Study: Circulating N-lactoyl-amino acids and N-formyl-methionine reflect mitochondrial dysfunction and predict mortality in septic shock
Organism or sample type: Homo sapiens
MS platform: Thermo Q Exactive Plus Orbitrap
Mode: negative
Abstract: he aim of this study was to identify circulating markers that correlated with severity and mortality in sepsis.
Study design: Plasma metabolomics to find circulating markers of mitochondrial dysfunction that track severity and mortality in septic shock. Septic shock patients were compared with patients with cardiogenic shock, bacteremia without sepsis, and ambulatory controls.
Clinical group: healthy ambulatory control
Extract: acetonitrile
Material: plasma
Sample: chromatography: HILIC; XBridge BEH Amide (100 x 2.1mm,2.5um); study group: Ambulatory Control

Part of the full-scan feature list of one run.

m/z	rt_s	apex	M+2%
153.059	311	2.6e5	-
558.211	311	2.3e5	-
183.061	311	2.2e5	-
327.101	311	2.1e5	-
88.040	311	1.8e5	-
99.028	311	1.7e5	-
413.116	311	1.6e5	-
152.056	311	1.3e5	-
310.658	311	1.2e5	-
91.004	311	1.1e5	-
171.041	311	1.1e5	-
565.302	311	1.1e5	-
107.042	311	1.1e5	-
174.038	311	9.8e4	-
139.043	311	9.6e4	-
175.025	311	9.4e4	-
232.077	311	8.3e4	-
366.109	313	6.4e5	-
259.077	313	5.7e5	-
559.209	313	5.5e5	-
315.094	313	5.0e5	-
565.229	313	4.5e5	-
128.005	313	3.4e5	-
193.072	313	3.0e5	-
181.029	313	2.8e5	-
288.140	313	2.7e5	-
495.224	313	2.6e5	-
553.189	313	2.6e5	-
215.068	313	2.2e5	-
130.051	313	1.7e5	-
205.052	313	1.6e5	-
243.124	313	1.4e5	-
305.088	313	1.3e5	-
311.098	313	1.3e5	-
186.077	313	1.3e5	-
109.041	313	1.3e5	-
564.230	313	1.3e5	-
313.105	313	1.1e5	-
134.036	313	1.1e5	-
225.027	313	9.7e4	-
